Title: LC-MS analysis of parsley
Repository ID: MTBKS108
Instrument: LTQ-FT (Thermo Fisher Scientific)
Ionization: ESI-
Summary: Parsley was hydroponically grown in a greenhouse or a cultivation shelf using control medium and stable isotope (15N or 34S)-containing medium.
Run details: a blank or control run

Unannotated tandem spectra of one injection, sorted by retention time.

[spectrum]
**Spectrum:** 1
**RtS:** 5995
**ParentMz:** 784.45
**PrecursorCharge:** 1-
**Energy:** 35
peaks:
439.61 / 3,
454.22 / 100,
455.33 / 51,
731.14 / 2,
739.13 / 4,
740.40 / 6,
748.38 / 11,
749.48 / 17,
767.03 / 11

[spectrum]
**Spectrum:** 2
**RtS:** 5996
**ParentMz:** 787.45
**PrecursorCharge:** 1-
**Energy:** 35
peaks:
441.08 / 4,
442.44 / 3,
455.13 / 15,
456.16 / 100,
457.30 / 55,
533.25 / 4,
671.01 / 3,
696.53 / 5,
714.14 / 7,
741.02 / 3,
741.74 / 13,
742.78 / 10,
748.94 / 16,
750.32 / 9,
751.51 / 16,
768.99 / 5,
769.77 / 3,
779.02 / 3

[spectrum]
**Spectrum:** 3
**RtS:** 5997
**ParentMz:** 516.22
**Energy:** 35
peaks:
290.34 / 17,
311.93 / 16,
338.07 / 11,
428.39 / 16,
442.23 / 12,
454.68 / 31,
456.30 / 41,
470.15 / 100,
475.38 / 30,
479.54 / 18,
480.72 / 13,
489.44 / 16,
496.60 / 25,
497.52 / 68,
498.30 / 97,
501.33 / 38,
509.13 / 20,
516.09 / 24

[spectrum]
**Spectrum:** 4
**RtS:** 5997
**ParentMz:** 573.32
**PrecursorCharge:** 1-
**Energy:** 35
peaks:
282.91 / 2,
474.58 / 3,
501.47 / 2,
519.55 / 100,
527.32 / 8,
529.21 / 15,
544.92 / 4,
555.40 / 19,
556.20 / 11,
559.54 / 3

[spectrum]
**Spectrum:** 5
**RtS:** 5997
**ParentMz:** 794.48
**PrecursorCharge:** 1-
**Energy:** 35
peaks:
466.34 / 4,
497.22 / 3,
732.12 / 4,
749.71 / 17,
750.65 / 100,
777.92 / 2

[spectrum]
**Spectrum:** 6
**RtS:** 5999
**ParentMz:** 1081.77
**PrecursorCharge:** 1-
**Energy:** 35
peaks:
748.17 / 2,
749.48 / 17,
750.51 / 67,
751.45 / 100,
828.79 / 2,
1024.21 / 5,
1038.19 / 4,
1063.08 / 3,
1075.85 / 3

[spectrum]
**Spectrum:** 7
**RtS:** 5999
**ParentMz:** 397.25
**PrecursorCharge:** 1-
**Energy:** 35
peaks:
130.95 / 4,
325.36 / 99,
327.42 / 12,
335.23 / 5,
339.32 / 5,
340.50 / 8,
341.11 / 5,
343.40 / 100,
351.66 / 17,
353.25 / 20,
354.78 / 6,
359.12 / 8,
361.05 / 11,
361.85 / 24,
377.20 / 16,
378.53 / 25,
379.17 / 45,
379.99 / 32

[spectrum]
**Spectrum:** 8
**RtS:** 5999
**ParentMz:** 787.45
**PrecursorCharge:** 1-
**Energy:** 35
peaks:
441.40 / 3,
454.24 / 6,
455.41 / 16,
456.27 / 100,
457.22 / 41,
533.54 / 3,
740.84 / 2,
741.63 / 9,
742.51 / 6,
748.50 / 6,
749.65 / 8,
750.50 / 9,
751.73 / 3,
768.98 / 4

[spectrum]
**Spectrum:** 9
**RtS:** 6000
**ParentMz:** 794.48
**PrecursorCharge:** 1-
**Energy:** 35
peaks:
749.56 / 21,
750.56 / 100,
778.23 / 3

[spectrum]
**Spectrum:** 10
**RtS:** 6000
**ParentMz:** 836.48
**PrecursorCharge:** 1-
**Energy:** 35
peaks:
789.48 / 7,
790.60 / 100,
818.30 / 2

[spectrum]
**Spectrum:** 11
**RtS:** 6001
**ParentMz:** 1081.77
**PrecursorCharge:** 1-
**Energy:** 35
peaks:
748.44 / 8,
749.69 / 35,
750.61 / 100,
751.60 / 69

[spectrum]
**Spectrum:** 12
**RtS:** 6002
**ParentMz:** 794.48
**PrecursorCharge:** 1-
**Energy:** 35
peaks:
466.26 / 3,
749.86 / 38,
750.61 / 100

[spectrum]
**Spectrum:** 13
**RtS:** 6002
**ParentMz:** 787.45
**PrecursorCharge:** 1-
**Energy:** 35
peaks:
441.39 / 3,
454.18 / 5,
455.39 / 12,
456.24 / 100,
457.30 / 37,
741.48 / 9,
742.58 / 3,
748.58 / 4,
749.64 / 4,
750.47 / 7,
751.52 / 7,
769.16 / 2,
771.74 / 2

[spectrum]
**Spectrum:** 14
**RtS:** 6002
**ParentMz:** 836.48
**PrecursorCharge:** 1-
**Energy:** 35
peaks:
789.82 / 13,
790.59 / 100,
817.68 / 2,
818.53 / 3

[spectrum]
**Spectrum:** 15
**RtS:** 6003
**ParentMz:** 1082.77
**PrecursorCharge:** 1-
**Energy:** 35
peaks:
735.49 / 16,
749.91 / 29,
750.76 / 90,
751.63 / 95,
752.66 / 100,
760.47 / 4,
817.83 / 5,
993.43 / 5,
1014.18 / 11,
1023.51 / 5,
1038.03 / 18,
1042.61 / 6,
1046.84 / 10,
1052.56 / 9,
1054.61 / 6,
1061.86 / 5,
1064.81 / 15,
1066.28 / 6

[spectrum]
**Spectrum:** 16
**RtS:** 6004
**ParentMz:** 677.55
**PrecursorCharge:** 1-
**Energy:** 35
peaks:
271.49 / 25,
411.10 / 44,
451.29 / 36,
543.41 / 29,
578.50 / 20,
607.50 / 68,
617.01 / 26,
619.15 / 40,
619.78 / 31,
624.01 / 21,
625.43 / 31,
633.19 / 83,
643.33 / 99,
647.63 / 25,
652.30 / 21,
660.97 / 79,
661.79 / 100,
664.39 / 22

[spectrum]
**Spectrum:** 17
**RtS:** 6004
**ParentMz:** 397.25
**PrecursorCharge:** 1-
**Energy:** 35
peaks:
181.14 / 3,
185.33 / 3,
191.29 / 3,
243.40 / 2,
319.44 / 5,
323.47 / 3,
325.29 / 76,
339.33 / 5,
343.36 / 100,
351.17 / 9,
353.21 / 17,
355.20 / 3,
357.01 / 3,
375.09 / 3,
377.36 / 20,
379.20 / 42,
380.19 / 7,
397.11 / 10

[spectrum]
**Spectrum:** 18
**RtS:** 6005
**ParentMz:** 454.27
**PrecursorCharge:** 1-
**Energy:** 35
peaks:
407.58 / 22,
408.38 / 100,
435.87 / 7

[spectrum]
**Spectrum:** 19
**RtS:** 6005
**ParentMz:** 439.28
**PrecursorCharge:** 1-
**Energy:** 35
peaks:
221.38 / 15,
251.39 / 10,
291.15 / 10,
313.64 / 16,
316.91 / 16,
331.03 / 17,
377.72 / 8,
381.47 / 29,
393.08 / 25,
395.72 / 24,
397.68 / 11,
401.22 / 11,
403.30 / 30,
420.70 / 100,
421.49 / 57,
422.31 / 8,
424.35 / 10,
438.88 / 8

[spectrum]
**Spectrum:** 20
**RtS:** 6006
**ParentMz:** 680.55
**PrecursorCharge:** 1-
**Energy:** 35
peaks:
218.94 / 32,
329.82 / 21,
335.38 / 12,
354.72 / 15,
398.25 / 14,
408.75 / 20,
478.15 / 15,
587.34 / 15,
590.30 / 14,
617.61 / 32,
626.52 / 16,
634.57 / 46,
643.84 / 24,
644.58 / 22,
661.90 / 100,
662.53 / 31,
663.49 / 60,
672.15 / 33

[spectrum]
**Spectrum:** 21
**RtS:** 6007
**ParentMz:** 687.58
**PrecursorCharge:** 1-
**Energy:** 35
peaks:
641.68 / 100,
669.37 / 2

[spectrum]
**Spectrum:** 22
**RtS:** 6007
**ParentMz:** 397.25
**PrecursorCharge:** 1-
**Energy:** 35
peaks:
285.28 / 11,
306.72 / 12,
311.41 / 11,
325.31 / 83,
335.27 / 11,
339.43 / 9,
343.37 / 100,
352.27 / 10,
353.06 / 51,
354.49 / 13,
355.37 / 8,
359.47 / 19,
361.29 / 20,
367.25 / 15,
375.26 / 13,
377.29 / 21,
379.17 / 67,
380.11 / 20

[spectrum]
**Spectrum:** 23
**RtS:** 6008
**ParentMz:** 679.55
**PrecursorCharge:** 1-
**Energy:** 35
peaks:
271.13 / 14,
356.45 / 16,
421.57 / 13,
433.66 / 40,
503.68 / 19,
521.70 / 27,
535.86 / 14,
563.45 / 18,
599.58 / 16,
607.64 / 20,
633.63 / 51,
636.16 / 32,
637.82 / 32,
650.67 / 30,
660.73 / 77,
661.36 / 100,
664.82 / 28,
679.75 / 21

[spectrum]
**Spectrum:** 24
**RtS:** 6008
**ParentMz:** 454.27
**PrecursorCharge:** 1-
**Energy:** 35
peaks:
407.64 / 18,
408.37 / 100,
436.21 / 6

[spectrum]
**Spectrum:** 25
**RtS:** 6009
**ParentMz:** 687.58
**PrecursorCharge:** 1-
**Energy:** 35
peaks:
641.68 / 100

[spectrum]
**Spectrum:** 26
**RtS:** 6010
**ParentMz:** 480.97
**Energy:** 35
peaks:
168.96 / 39,
213.05 / 17,
219.04 / 31,
226.17 / 7,
280.97 / 100,
331.06 / 74,
332.89 / 5,
380.14 / 6,
393.79 / 6,
421.42 / 6,
434.34 / 47,
435.31 / 34,
436.33 / 10,
437.65 / 9,
449.37 / 40,
462.30 / 18,
463.39 / 68,
479.31 / 6

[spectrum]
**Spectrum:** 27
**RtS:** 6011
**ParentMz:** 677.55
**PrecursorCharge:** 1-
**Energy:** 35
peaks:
271.33 / 24,
333.20 / 11,
369.08 / 12,
427.14 / 33,
441.96 / 30,
519.69 / 18,
523.75 / 15,
554.43 / 28,
593.53 / 19,
604.80 / 20,
615.89 / 16,
617.89 / 64,
633.29 / 100,
635.76 / 12,
643.66 / 18,
644.50 / 18,
649.77 / 23,
661.27 / 65

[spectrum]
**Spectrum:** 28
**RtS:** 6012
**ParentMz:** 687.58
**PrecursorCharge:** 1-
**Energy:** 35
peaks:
641.78 / 100,
670.99 / 4

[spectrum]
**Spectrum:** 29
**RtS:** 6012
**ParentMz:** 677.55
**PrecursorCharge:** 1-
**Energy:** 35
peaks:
247.08 / 13,
364.49 / 11,
365.64 / 8,
445.64 / 8,
489.19 / 28,
500.41 / 14,
582.43 / 15,
610.14 / 9,
615.83 / 39,
617.01 / 7,
623.50 / 39,
624.75 / 17,
632.21 / 100,
634.11 / 76,
642.06 / 36,
659.84 / 78,
660.62 / 78,
662.72 / 10

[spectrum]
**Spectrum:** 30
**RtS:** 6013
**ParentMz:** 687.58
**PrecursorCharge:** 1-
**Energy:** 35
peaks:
574.19 / 2,
579.32 / 2,
581.07 / 4,
642.05 / 29,
642.78 / 100,
645.38 / 3,
670.09 / 4,
672.29 / 2

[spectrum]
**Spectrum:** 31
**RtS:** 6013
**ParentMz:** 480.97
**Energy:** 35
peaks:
168.99 / 41,
218.87 / 20,
281.09 / 100,
331.06 / 71,
388.13 / 11,
419.49 / 8,
423.46 / 7,
434.47 / 42,
435.46 / 23,
436.55 / 15,
437.40 / 15,
445.25 / 8,
449.40 / 29,
451.97 / 8,
462.38 / 13,
463.42 / 69,
464.50 / 11,
465.48 / 8

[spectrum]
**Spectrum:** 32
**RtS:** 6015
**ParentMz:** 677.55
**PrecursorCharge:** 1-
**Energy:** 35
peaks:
206.17 / 19,
427.17 / 22,
435.31 / 27,
458.15 / 29,
548.36 / 14,
587.74 / 38,
597.63 / 13,
609.16 / 44,
610.56 / 17,
615.80 / 54,
618.81 / 32,
632.39 / 93,
634.31 / 57,
646.63 / 14,
658.89 / 17,
659.70 / 100,
660.33 / 59,
660.94 / 60

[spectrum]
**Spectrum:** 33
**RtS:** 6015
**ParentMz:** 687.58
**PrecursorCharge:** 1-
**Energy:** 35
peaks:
581.10 / 4,
641.81 / 19,
642.70 / 100

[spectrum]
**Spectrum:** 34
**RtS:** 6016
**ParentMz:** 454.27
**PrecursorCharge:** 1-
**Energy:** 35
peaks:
200.93 / 3,
407.49 / 21,
408.36 / 100,
435.31 / 3,
436.07 / 5

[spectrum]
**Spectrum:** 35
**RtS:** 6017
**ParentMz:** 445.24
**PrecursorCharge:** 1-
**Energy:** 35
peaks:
277.47 / 7,
295.70 / 3,
315.37 / 3,
327.23 / 3,
335.20 / 3,
353.32 / 5,
354.22 / 6,
381.15 / 100,
388.24 / 9,
389.42 / 9,
390.48 / 3,
399.17 / 7,
401.38 / 3,
407.72 / 6,
408.53 / 6,
409.51 / 14,
426.08 / 7,
427.33 / 13

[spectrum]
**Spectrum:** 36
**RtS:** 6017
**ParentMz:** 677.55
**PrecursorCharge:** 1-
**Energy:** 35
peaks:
311.92 / 9,
542.35 / 17,
574.59 / 8,
590.51 / 18,
599.63 / 14,
606.79 / 11,
610.47 / 10,
613.07 / 25,
615.64 / 16,
616.90 / 11,
632.39 / 100,
633.45 / 16,
634.70 / 13,
636.41 / 7,
642.07 / 7,
650.40 / 8,
659.22 / 17,
660.82 / 48

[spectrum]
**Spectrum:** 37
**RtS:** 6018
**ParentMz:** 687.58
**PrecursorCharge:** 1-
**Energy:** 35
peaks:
641.68 / 10,
642.79 / 100,
644.55 / 3,
670.01 / 3,
670.65 / 2,
673.37 / 2

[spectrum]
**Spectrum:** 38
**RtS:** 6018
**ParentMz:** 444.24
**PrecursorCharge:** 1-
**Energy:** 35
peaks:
241.15 / 12,
296.49 / 9,
353.48 / 8,
354.22 / 22,
357.38 / 11,
387.34 / 100,
388.44 / 28,
389.42 / 41,
390.66 / 16,
398.15 / 20,
399.45 / 16,
400.42 / 10,
401.46 / 10,
407.27 / 43,
408.39 / 39,
415.55 / 19,
425.39 / 31,
426.40 / 15

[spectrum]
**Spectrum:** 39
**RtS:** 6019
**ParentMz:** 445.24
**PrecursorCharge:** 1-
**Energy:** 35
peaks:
295.42 / 4,
335.33 / 5,
337.32 / 5,
353.49 / 12,
357.29 / 4,
359.51 / 4,
371.31 / 7,
381.04 / 100,
387.49 / 4,
388.51 / 15,
389.49 / 8,
399.24 / 4,
401.25 / 16,
407.25 / 5,
408.41 / 11,
409.35 / 13,
426.43 / 13,
427.43 / 13

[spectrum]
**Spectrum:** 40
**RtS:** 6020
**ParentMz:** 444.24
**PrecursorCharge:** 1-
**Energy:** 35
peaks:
242.08 / 9,
259.98 / 7,
353.54 / 16,
354.32 / 28,
371.46 / 10,
387.43 / 100,
388.46 / 49,
389.35 / 52,
390.29 / 17,
398.06 / 9,
399.49 / 41,
400.38 / 8,
401.32 / 14,
407.26 / 23,
408.36 / 35,
422.60 / 21,
425.49 / 32,
426.39 / 25

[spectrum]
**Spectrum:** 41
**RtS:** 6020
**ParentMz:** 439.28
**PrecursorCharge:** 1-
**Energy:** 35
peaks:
291.56 / 6,
313.40 / 8,
315.39 / 8,
331.17 / 7,
349.26 / 14,
367.20 / 10,
377.51 / 7,
379.61 / 7,
385.00 / 11,
393.13 / 18,
395.22 / 31,
399.15 / 6,
401.49 / 8,
403.19 / 18,
419.58 / 7,
420.27 / 21,
421.33 / 100,
424.54 / 6

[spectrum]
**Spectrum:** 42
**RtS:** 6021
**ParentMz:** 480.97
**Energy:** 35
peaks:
169.03 / 72,
219.06 / 20,
256.94 / 8,
280.97 / 100,
331.06 / 90,
332.17 / 10,
418.47 / 9,
419.39 / 16,
421.64 / 15,
434.57 / 71,
435.36 / 34,
436.58 / 12,
447.46 / 8,
449.45 / 58,
461.41 / 7,
462.84 / 38,
463.47 / 75,
478.91 / 9

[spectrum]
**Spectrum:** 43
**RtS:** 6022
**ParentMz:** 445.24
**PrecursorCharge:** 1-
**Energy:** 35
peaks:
353.40 / 9,
355.37 / 10,
360.14 / 4,
372.20 / 5,
381.10 / 100,
388.35 / 27,
389.41 / 7,
391.36 / 8,
398.72 / 4,
401.30 / 4,
407.46 / 18,
408.30 / 4,
409.28 / 22,
416.55 / 4,
417.46 / 5,
418.42 / 4,
426.43 / 7,
427.42 / 8

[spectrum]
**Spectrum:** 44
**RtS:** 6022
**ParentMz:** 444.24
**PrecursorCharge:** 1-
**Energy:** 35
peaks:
226.17 / 7,
235.22 / 10,
241.20 / 12,
340.32 / 9,
353.33 / 6,
354.44 / 9,
387.33 / 100,
388.52 / 33,
389.42 / 26,
390.51 / 14,
399.42 / 22,
400.27 / 30,
405.51 / 8,
407.39 / 23,
408.38 / 57,
422.11 / 7,
425.45 / 21,
426.88 / 15

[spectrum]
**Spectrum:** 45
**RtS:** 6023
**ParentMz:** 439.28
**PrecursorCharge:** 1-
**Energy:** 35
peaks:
197.00 / 8,
255.36 / 10,
299.34 / 8,
331.03 / 23,
341.18 / 9,
349.34 / 12,
367.43 / 9,
381.06 / 9,
385.17 / 8,
387.23 / 8,
393.45 / 21,
395.36 / 22,
402.30 / 14,
403.40 / 26,
407.43 / 7,
420.62 / 14,
421.27 / 100,
422.39 / 7

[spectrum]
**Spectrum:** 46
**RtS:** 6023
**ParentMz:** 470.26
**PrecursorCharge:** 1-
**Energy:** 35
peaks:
395.67 / 3,
396.46 / 3,
407.36 / 2,
411.32 / 3,
426.26 / 100,
427.29 / 3,
449.41 / 2,
450.17 / 2,
451.40 / 53,
452.34 / 23,
453.40 / 10,
455.21 / 3

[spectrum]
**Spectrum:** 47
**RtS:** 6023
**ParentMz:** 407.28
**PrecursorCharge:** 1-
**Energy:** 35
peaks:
389.30 / 100

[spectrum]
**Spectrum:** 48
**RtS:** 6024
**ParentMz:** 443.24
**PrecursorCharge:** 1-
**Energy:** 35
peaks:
175.71 / 7,
259.21 / 6,
313.35 / 6,
335.44 / 7,
337.41 / 15,
339.44 / 13,
353.36 / 66,
355.16 / 17,
375.11 / 8,
387.42 / 100,
389.36 / 28,
397.10 / 8,
398.37 / 12,
399.38 / 32,
407.45 / 59,
415.64 / 10,
424.60 / 17,
425.52 / 19

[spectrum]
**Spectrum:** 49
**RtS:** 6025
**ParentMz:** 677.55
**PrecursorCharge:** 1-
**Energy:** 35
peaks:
407.54 / 23,
419.17 / 30,
431.38 / 21,
441.36 / 19,
465.46 / 16,
544.92 / 27,
603.70 / 23,
606.03 / 16,
609.18 / 23,
613.88 / 29,
615.54 / 58,
623.55 / 18,
631.30 / 100,
633.04 / 25,
633.70 / 43,
634.59 / 18,
640.44 / 27,
659.27 / 74

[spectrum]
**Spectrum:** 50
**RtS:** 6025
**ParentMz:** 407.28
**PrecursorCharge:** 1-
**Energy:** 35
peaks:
389.34 / 100

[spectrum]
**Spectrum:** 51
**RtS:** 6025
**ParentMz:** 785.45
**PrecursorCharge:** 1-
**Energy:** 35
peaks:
439.53 / 3,
454.23 / 100,
455.24 / 50,
740.60 / 4,
741.55 / 3,
748.53 / 9,
749.70 / 17,
767.04 / 2

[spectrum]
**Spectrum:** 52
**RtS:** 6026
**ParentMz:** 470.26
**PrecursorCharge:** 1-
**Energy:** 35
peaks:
395.56 / 5,
407.43 / 5,
409.47 / 2,
426.30 / 100,
427.36 / 5,
451.38 / 59,
452.33 / 33,
453.39 / 8,
455.40 / 5,
456.65 / 3

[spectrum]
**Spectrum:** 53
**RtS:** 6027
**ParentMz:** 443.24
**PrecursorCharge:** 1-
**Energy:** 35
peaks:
159.99 / 8,
201.27 / 15,
259.23 / 12,
277.23 / 12,
335.41 / 19,
339.31 / 12,
353.38 / 60,
355.36 / 14,
357.35 / 14,
387.46 / 100,
389.40 / 25,
398.31 / 12,
399.40 / 17,
406.60 / 22,
407.47 / 70,
415.20 / 10,
424.47 / 21,
425.29 / 26

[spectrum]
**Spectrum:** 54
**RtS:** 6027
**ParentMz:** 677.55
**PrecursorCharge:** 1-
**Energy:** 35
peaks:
377.50 / 29,
493.31 / 25,
495.27 / 41,
560.10 / 42,
575.77 / 32,
593.18 / 100,
604.50 / 42,
613.38 / 26,
617.36 / 33,
620.02 / 67,
621.90 / 32,
623.48 / 91,
631.52 / 41,
632.83 / 43,
634.04 / 31,
641.54 / 88,
659.83 / 90,
670.61 / 24

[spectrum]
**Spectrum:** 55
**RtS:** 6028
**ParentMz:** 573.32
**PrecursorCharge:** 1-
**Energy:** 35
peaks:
519.48 / 100

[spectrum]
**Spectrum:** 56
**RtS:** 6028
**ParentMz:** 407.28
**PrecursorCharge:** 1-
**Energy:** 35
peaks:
389.35 / 100

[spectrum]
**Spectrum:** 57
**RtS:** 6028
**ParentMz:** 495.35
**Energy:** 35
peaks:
269.53 / 2,
431.03 / 100,
433.57 / 3,
449.02 / 3,
451.53 / 5,
457.35 / 3,
459.39 / 7,
476.59 / 5,
477.29 / 13,
478.31 / 5,
479.41 / 7,
480.34 / 5,
495.35 / 3

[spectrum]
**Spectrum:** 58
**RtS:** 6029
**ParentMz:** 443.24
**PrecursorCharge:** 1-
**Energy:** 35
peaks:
183.13 / 11,
277.38 / 22,
293.19 / 10,
313.26 / 10,
325.36 / 12,
335.27 / 12,
339.25 / 10,
353.39 / 85,
355.35 / 16,
381.53 / 11,
387.38 / 100,
389.34 / 26,
398.43 / 11,
399.44 / 19,
406.11 / 11,
407.41 / 66,
424.55 / 36,
425.43 / 38

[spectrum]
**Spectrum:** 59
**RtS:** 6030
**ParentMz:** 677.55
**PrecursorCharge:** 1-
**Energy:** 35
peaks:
408.63 / 19,
531.13 / 14,
540.19 / 14,
550.15 / 12,
564.80 / 14,
573.32 / 13,
576.78 / 13,
585.15 / 17,
593.12 / 27,
613.24 / 10,
619.69 / 18,
631.33 / 33,
632.56 / 18,
633.48 / 20,
639.34 / 27,
641.52 / 91,
658.78 / 38,
659.77 / 100

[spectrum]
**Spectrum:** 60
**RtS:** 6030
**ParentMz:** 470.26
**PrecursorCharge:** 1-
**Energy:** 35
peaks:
395.39 / 2,
396.36 / 2,
408.50 / 3,
416.28 / 4,
426.28 / 100,
427.23 / 2,
434.41 / 3,
449.36 / 2,
451.39 / 42,
452.32 / 35,
453.24 / 3,
455.44 / 3

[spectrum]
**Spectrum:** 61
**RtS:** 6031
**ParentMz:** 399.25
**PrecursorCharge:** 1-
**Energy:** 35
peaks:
225.22 / 7,
297.50 / 7,
315.49 / 6,
325.42 / 52,
327.49 / 18,
337.38 / 13,
341.16 / 11,
343.28 / 73,
345.10 / 22,
352.35 / 16,
353.28 / 23,
355.23 / 59,
363.04 / 47,
364.02 / 14,
365.31 / 8,
371.24 / 7,
381.48 / 100,
399.34 / 6

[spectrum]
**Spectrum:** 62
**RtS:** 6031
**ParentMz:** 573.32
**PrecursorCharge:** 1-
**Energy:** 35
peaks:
519.46 / 100,
529.16 / 3

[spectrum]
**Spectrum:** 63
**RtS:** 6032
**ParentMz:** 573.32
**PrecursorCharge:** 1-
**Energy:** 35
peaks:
519.43 / 100,
529.09 / 3,
537.47 / 3,
554.94 / 3

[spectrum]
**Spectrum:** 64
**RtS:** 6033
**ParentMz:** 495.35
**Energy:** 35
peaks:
406.62 / 2,
431.03 / 100,
433.72 / 2,
457.36 / 5,
458.75 / 5,
476.30 / 4,
477.42 / 19,
478.36 / 3,
479.29 / 10,
480.34 / 3,
495.34 / 3

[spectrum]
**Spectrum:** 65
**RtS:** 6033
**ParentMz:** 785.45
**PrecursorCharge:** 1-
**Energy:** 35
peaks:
439.19 / 3,
454.25 / 100,
455.31 / 30,
739.20 / 2,
740.62 / 5,
748.58 / 12,
749.68 / 8,
766.92 / 2

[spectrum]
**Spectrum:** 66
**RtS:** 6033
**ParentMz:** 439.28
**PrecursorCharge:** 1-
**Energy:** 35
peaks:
269.24 / 8,
313.39 / 12,
339.40 / 9,
347.39 / 12,
361.45 / 10,
369.29 / 21,
379.16 / 19,
381.47 / 9,
387.38 / 13,
394.16 / 10,
395.29 / 23,
396.52 / 17,
397.29 / 45,
403.44 / 20,
404.73 / 18,
405.45 / 43,
421.15 / 8,
423.27 / 100

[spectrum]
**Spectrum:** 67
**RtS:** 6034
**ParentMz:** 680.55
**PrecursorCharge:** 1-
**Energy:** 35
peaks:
317.86 / 59,
343.20 / 27,
428.00 / 26,
464.42 / 35,
474.06 / 30,
592.71 / 100,
601.85 / 24,
606.75 / 46,
608.75 / 73,
621.60 / 24,
626.56 / 32,
627.80 / 20,
634.37 / 75,
635.91 / 43,
644.72 / 88,
646.38 / 58,
648.10 / 89,
662.93 / 48

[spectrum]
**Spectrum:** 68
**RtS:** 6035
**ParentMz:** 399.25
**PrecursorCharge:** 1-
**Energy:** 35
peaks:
154.87 / 12,
253.29 / 12,
295.50 / 15,
297.48 / 30,
313.19 / 15,
325.44 / 95,
327.46 / 16,
337.25 / 22,
339.33 / 35,
341.37 / 9,
343.30 / 69,
345.12 / 39,
352.61 / 58,
355.36 / 49,
362.73 / 72,
371.31 / 12,
381.27 / 100,
381.95 / 39

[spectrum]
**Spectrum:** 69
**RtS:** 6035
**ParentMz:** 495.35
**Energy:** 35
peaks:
407.73 / 2,
431.12 / 100,
450.07 / 4,
451.33 / 5,
457.13 / 5,
459.30 / 5,
467.12 / 3,
476.85 / 8,
477.57 / 16,
478.54 / 4,
479.37 / 11,
480.41 / 5,
495.35 / 7

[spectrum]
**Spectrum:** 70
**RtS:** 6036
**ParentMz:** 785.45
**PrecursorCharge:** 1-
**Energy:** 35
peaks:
439.24 / 3,
454.24 / 100,
455.32 / 45,
740.55 / 3,
748.65 / 15,
749.69 / 12

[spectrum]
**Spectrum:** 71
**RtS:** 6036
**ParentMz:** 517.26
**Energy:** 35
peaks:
265.14 / 2,
329.31 / 2,
387.27 / 2,
454.21 / 3,
457.45 / 4,
463.43 / 100,
471.52 / 2,
473.35 / 5,
475.44 / 13,
499.41 / 14,
501.28 / 4,
502.51 / 3,
511.49 / 2

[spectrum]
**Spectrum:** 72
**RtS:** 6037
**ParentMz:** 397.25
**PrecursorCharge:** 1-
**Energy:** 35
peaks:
251.33 / 12,
311.09 / 9,
325.43 / 98,
327.43 / 4,
335.42 / 13,
337.25 / 9,
338.28 / 5,
339.38 / 19,
343.44 / 100,
351.36 / 27,
352.38 / 10,
353.27 / 37,
355.26 / 9,
367.43 / 6,
368.74 / 5,
379.14 / 50,
380.48 / 5,
393.27 / 4

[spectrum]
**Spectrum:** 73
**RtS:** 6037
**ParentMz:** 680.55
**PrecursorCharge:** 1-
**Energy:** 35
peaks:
271.30 / 85,
272.38 / 23,
324.35 / 24,
380.62 / 25,
430.17 / 21,
435.74 / 20,
474.43 / 29,
476.08 / 30,
545.15 / 31,
576.11 / 19,
618.87 / 26,
620.75 / 55,
626.73 / 38,
634.33 / 100,
635.82 / 23,
661.25 / 22,
662.30 / 95,
664.36 / 22

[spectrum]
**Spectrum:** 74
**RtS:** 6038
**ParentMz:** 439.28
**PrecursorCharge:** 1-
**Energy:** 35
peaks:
137.18 / 17,
224.07 / 16,
227.04 / 17,
347.41 / 37,
351.41 / 36,
369.53 / 20,
373.20 / 23,
383.22 / 29,
384.35 / 18,
387.28 / 27,
395.24 / 59,
396.40 / 35,
397.23 / 91,
401.38 / 23,
403.38 / 18,
405.12 / 64,
422.30 / 55,
423.36 / 100
